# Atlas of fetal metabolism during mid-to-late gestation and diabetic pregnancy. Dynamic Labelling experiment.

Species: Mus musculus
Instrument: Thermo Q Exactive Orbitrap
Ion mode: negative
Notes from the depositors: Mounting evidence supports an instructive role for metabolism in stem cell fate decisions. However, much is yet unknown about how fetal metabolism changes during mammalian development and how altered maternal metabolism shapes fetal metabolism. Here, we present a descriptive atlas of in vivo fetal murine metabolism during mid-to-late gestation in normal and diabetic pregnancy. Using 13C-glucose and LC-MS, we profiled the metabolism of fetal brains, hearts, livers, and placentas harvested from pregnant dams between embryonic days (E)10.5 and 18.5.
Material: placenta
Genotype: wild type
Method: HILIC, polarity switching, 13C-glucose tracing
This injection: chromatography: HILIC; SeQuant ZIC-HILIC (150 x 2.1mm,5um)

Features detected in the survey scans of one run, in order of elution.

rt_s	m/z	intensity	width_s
263	130.0899	5.0e4	38
263	142.9947	4.9e4	22
263	670.3379	4.5e4	16
263	202.0279	3.7e4	22
263	106.9794	3.4e4	19
263	159.0285	3.1e4	61
263	269.2478	2.3e4	121
263	467.2230	2.2e4	13
263	248.0766	2.1e4	38
263	229.0924	2.1e4	16
263	218.0659	1.4e4	19
266	178.0530	5.5e4	44
266	150.0158	3.7e4	22
266	103.0135	2.7e4	16
266	231.0976	2.3e4	32
266	260.1285	1.4e4	25
270	584.3015	3.7e4	25
270	229.0584	1.9e4	13
270	251.0028	1.4e4	19
273	146.0597	2.1e5	22
273	130.0808	1.1e5	32
273	130.0818	1.1e5	28
273	173.0917	5.3e4	28
273	253.0376	5.2e4	22
273	174.0757	4.6e4	70
273	308.1243	4.3e4	44
273	140.0815	3.5e4	31
273	184.0714	3.5e4	28
273	182.9873	1.4e4	84
273	420.1681	1.2e4	25
276	128.0288	8.1e4	19
276	176.0551	6.5e4	32
276	177.0326	6.3e4	25
276	185.0918	6.3e4	41
276	188.0915	5.5e4	51
276	131.0829	5.1e4	28
276	143.0448	3.7e4	25
276	175.0599	2.8e4	67
276	145.1220	2.2e4	146
276	116.0769	2.2e4	38
276	116.9581	2.1e4	124
276	155.0811	2.1e4	47
276	186.0761	2.1e4	47
276	239.0587	1.9e4	103
276	111.0437	1.8e4	106
276	311.0989	1.6e4	19
276	271.0484	1.5e4	15
276	160.1239	1.4e4	15
276	141.0543	1.4e4	19
276	122.0709	1.2e4	12
276	194.0810	1.2e4	60
276	221.0808	1.2e4	16
279	187.0837	9.9e4	41
279	334.0770	7.8e4	12
279	116.0745	7.3e4	32
279	139.0498	6.6e4	25
279	277.1392	5.0e4	12
279	253.0489	4.6e4	28
279	144.0652	4.6e4	38
279	129.0309	4.1e4	22
279	131.0439	4.0e4	15
279	154.0608	3.6e4	57
279	116.0737	3.6e4	32
279	166.0599	3.2e4	61
279	184.1075	3.2e4	41
279	185.0806	3.0e4	150
279	215.0913	3.0e4	50
279	267.0342	2.3e4	51
279	211.1076	2.3e4	47
279	302.0508	1.8e4	16
279	247.0449	1.8e4	16
279	107.0236	1.8e4	64
279	197.0918	1.5e4	19
279	136.0057	1.4e4	16
282	160.0964	1.5e5	35
282	264.1080	1.1e5	35
282	158.1172	1.1e5	35
282	322.1132	9.3e4	44
282	116.0659	8.8e4	29
282	126.9035	8.2e4	16
282	158.0808	7.3e4	51
282	215.1025	6.0e4	41
282	615.3434	5.6e4	22
282	268.0697	5.4e4	29
282	470.1874	5.3e4	16
282	849.5008	5.1e4	22
282	270.0829	4.8e4	25
282	966.5794	3.8e4	19
282	281.0880	3.7e4	19
282	267.0876	3.4e4	25
282	170.0445	3.3e4	54
282	289.0547	3.0e4	35
282	116.0648	2.9e4	28
282	152.0469	2.6e4	38
282	220.1178	2.6e4	35
282	182.0479	2.6e4	19
282	199.0963	2.5e4	115
282	266.0887	2.4e4	25
282	183.1013	2.1e4	127
282	115.0863	2.0e4	15
282	200.1029	1.9e4	19
282	176.0914	1.8e4	22
282	170.0941	1.6e4	16
282	207.1377	1.5e4	51
285	118.0495	8.3e4	35
285	384.1512	6.3e4	29
285	82.0284	5.0e4	32
285	134.0808	4.9e4	29
285	157.0968	4.7e4	29
285	325.1129	4.6e4	28
285	732.4225	4.2e4	22
285	381.1867	4.0e4	25
285	201.1120	3.8e4	41
285	202.0709	3.2e4	131
285	498.2653	2.9e4	22
285	307.1038	2.8e4	19
285	148.0354	2.8e4	13
285	204.1140	2.7e4	35
285	110.0709	2.2e4	81
285	328.1334	2.0e4	31
285	261.0543	1.9e4	16
285	192.1017	1.9e4	50
285	330.9981	1.6e4	103
285	114.9567	1.4e4	90
285	116.0566	1.3e4	16
288	126.0182	1.6e5	23
288	144.0288	1.6e5	23
288	295.1498	6.0e4	25
288	70.0284	4.2e4	22
288	128.0702	3.6e4	41
288	146.0384	2.7e4	19
288	199.0712	2.5e4	63
288	162.0758	2.2e4	22
288	265.0932	1.8e4	25
288	191.0004	1.7e4	16
288	149.0397	1.6e4	13
288	241.0709	1.5e4	103
292	253.0183	1.8e5	23
292	88.0390	1.8e5	32
292	100.0389	1.7e5	23
292	104.0339	1.3e5	26
292	880.5435	1.2e5	25
292	763.4644	1.1e5	29
292	84.0440	9.4e4	26
292	304.0835	8.7e4	22
292	182.0115	8.5e4	19
292	310.0956	7.8e4	44
292	298.0956	7.3e4	13
292	529.3069	6.9e4	25
292	265.1220	5.6e4	16
292	86.0233	5.4e4	38
292	196.0273	4.6e4	22
292	997.6223	4.5e4	25
292	316.1155	3.8e4	41
292	117.0673	3.7e4	29
292	116.0758	3.1e4	25
292	212.0585	3.0e4	29
292	235.0076	2.8e4	19
292	447.2082	2.7e4	32
292	213.0762	2.6e4	156
292	441.2413	2.4e4	16
292	169.0605	2.4e4	25
292	267.0846	2.4e4	19
292	116.9330	1.7e4	77
292	197.0808	1.4e4	13
292	95.0237	1.4e4	35
292	282.0974	1.3e4	41
292	141.0735	1.3e4	19
292	143.0811	1.3e4	29
292	223.1077	1.3e4	60
295	98.0233	2.1e5	29
295	119.0335	1.8e5	25
295	322.0590	1.7e5	19
295	145.0604	1.7e5	28
295	127.0498	9.0e4	28
295	646.3860	6.3e4	29
295	307.0834	5.7e4	19
295	252.0221	4.5e4	23
295	201.0868	3.2e4	38
295	168.0401	3.0e4	19
295	146.0505	2.9e4	16
295	250.0559	2.3e4	19
295	303.0872	2.2e4	16
295	283.1324	2.0e4	29
295	319.0755	1.9e4	13
295	321.0988	1.8e4	16
295	847.4467	1.8e4	25
295	231.0864	1.2e4	16
295	227.1642	1.2e4	25
295	163.1115	1.2e4	44
298	195.0432	1.7e5	22
298	123.9006	6.7e4	256
298	176.0009	6.4e4	19
298	406.1330	4.5e4	32
298	174.0156	4.4e4	16
298	203.0910	3.9e4	29
298	159.0913	3.1e4	12
298	198.0534	2.3e4	13
298	125.9894	2.1e4	12
298	434.2105	1.9e4	25
298	343.1132	1.7e4	26
298	134.8637	1.7e4	70
298	216.0868	1.6e4	57
301	320.1604	1.5e5	16
301	116.0492	1.3e5	16
301	278.1236	8.3e4	35
301	366.1028	8.0e4	35
301	219.0975	7.8e4	22
301	337.0432	6.7e4	29
301	154.0496	6.4e4	29
301	186.1122	6.3e4	48
301	141.0655	6.1e4	22
301	185.0208	5.4e4	22
301	182.0558	4.7e4	22
301	230.1023	4.4e4	48
301	142.0648	4.4e4	16
301	106.9794	4.2e4	16
301	134.9717	3.6e4	19
301	320.0610	3.1e4	12
301	284.1436	3.0e4	35
301	110.0597	3.0e4	25
301	297.0450	2.8e4	32
301	210.0431	2.7e4	22
301	478.1598	2.3e4	31
304	203.0663	1.5e5	26
304	414.1691	9.2e4	16
304	155.0448	8.7e4	32
304	221.0655	6.9e4	22
304	192.0323	6.1e4	49
304	265.0562	3.9e4	12
304	392.1250	3.2e4	12
304	390.1329	3.1e4	22
304	158.0444	2.6e4	23
304	256.0928	2.4e4	29
304	418.1821	2.3e4	77
304	158.0598	2.3e4	29
304	124.0502	2.0e4	61
304	160.0876	1.9e4	22
304	92.0492	1.7e4	19
304	242.0424	1.6e4	26
304	267.0972	1.4e4	54
307	198.9531	1.4e5	65
307	199.0365	6.1e4	26
307	365.1344	1.5e4	16
307	302.9271	1.5e4	39
307	277.9305	1.3e4	46
310	136.0390	1.4e5	26
310	75.0074	1.4e5	26
310	173.9561	4.4e4	49
310	223.0271	3.8e4	35
310	197.9567	3.7e4	59
310	174.9534	3.2e4	52
310	457.1550	2.2e4	32
310	176.0313	2.1e4	13
310	156.9428	1.8e4	49
314	371.9731	1.5e5	20
314	293.9963	1.4e5	26
314	391.0313	6.8e4	16
314	180.0323	5.2e4	35
314	390.9802	5.1e4	46
314	363.0728	4.4e4	19
314	450.9468	3.8e4	23
314	217.0151	2.8e4	13
314	264.0594	2.6e4	20
314	173.0249	2.5e4	16
314	155.0143	2.5e4	23
314	404.1662	2.1e4	49
314	328.9240	1.9e4	49
314	260.9171	1.8e4	52
314	132.9220	1.8e4	43
314	199.9528	1.8e4	52
314	250.0063	1.5e4	13
317	157.0241	1.3e5	23
317	113.0342	1.2e5	23
317	251.0027	7.0e4	23
317	213.0002	5.2e4	20
317	224.0119	3.2e4	29
317	298.0228	2.8e4	20
317	129.0128	2.6e4	16
317	232.9920	2.6e4	23
317	138.9861	2.3e4	90
317	359.1236	2.3e4	26
317	248.0531	2.3e4	26
317	345.0109	2.0e4	19
317	188.9849	1.6e4	23
317	252.9931	1.5e4	13
317	389.9837	1.2e4	23
321	259.1291	1.5e5	68
321	108.0188	6.8e4	23
321	246.0563	6.1e4	29
321	292.1659	4.4e4	32
321	127.0386	2.5e4	84
321	121.0505	2.1e4	71
321	281.1111	1.6e4	20
321	124.9701	1.3e4	36
324	146.0809	2.1e5	23
324	171.0649	2.1e5	43
324	127.0750	1.2e5	46
324	256.0585	7.5e4	36
324	152.0218	6.3e4	23
324	265.0434	6.2e4	23
324	208.9847	5.3e4	49
324	293.1135	4.6e4	39
324	233.0768	3.9e4	27
324	258.0555	3.1e4	32
324	455.0828	3.1e4	36
324	151.0312	3.0e4	17
324	249.0541	2.1e4	35
324	183.0399	2.0e4	20
324	362.1124	1.7e4	23
324	340.0685	1.6e4	17
324	316.8785	1.4e4	20
324	225.0870	1.3e4	20
324	94.9821	1.2e4	20
327	173.0554	1.4e5	23
327	232.9236	9.9e4	59
327	220.0816	8.9e4	24
327	208.9334	5.5e4	27
327	225.0982	4.7e4	23
327	122.9661	4.2e4	46
327	181.0355	3.9e4	20
327	225.0540	3.5e4	40
327	174.9764	3.4e4	13
327	259.9199	3.0e4	52
327	437.0727	2.6e4	39
327	292.8906	2.4e4	103
327	335.9010	2.1e4	49
327	210.9815	1.8e4	35
327	217.1071	1.6e4	32
327	286.9111	1.5e4	13
327	219.9388	1.4e4	46
327	328.1540	1.3e4	20
330	150.0408	2.0e5	24
330	140.9849	1.1e5	75
330	81.0444	9.4e4	24
330	280.9021	6.9e4	46
330	298.9126	6.1e4	46
330	189.0755	6.1e4	100
330	125.0342	6.0e4	24
330	249.0066	6.0e4	13
330	143.0448	4.3e4	27
330	355.0967	4.3e4	46
330	214.0823	4.2e4	27
330	194.9386	3.8e4	59
330	320.8944	3.6e4	43
330	443.1227	3.2e4	46
330	172.0227	3.1e4	23
330	215.0220	3.0e4	13
330	470.0072	2.9e4	46
330	140.9767	2.6e4	43
330	228.9309	2.5e4	37
330	364.0825	2.1e4	13
330	117.0670	2.0e4	20
330	380.9042	1.9e4	46
330	255.1091	1.8e4	36
330	396.8637	1.7e4	37
330	233.9231	1.6e4	62
330	139.0321	1.2e4	16
334	258.9202	1.7e5	59
334	206.0456	1.1e5	52
334	128.0703	9.7e4	23
334	336.8974	8.2e4	52
334	215.0461	7.8e4	49
334	207.0498	7.0e4	23
334	276.9307	6.7e4	56
334	194.9047	5.8e4	40
334	220.9351	5.4e4	52
334	289.0855	4.1e4	30
334	358.8792	4.1e4	46
334	148.0615	3.4e4	14
334	166.0604	3.2e4	71
334	179.0338	3.0e4	14
334	338.1081	2.7e4	23
334	392.0303	2.5e4	46
334	171.0398	2.5e4	30
334	350.0838	2.2e4	36
334	204.9121	2.1e4	43
334	125.8988	1.9e4	17
334	440.8708	1.8e4	40
334	491.9893	1.7e4	37
334	154.9583	1.7e4	100
334	210.0600	1.6e4	14
334	380.8612	1.6e4	33
334	297.9163	1.6e4	36
334	125.0957	1.5e4	49
334	461.1586	1.5e4	37
334	387.9966	1.4e4	33
334	410.0408	1.4e4	40
334	325.1835	1.2e4	17
334	439.8744	1.2e4	33
337	189.0028	1.7e5	43
337	187.0963	1.5e5	40
337	152.0009	7.9e4	17
337	194.0671	5.8e4	23
337	258.1815	5.1e4	23
337	377.1409	4.9e4	49
337	257.9238	4.7e4	52
337	161.0077	3.2e4	40
337	279.0978	2.9e4	37
337	286.1876	2.8e4	23
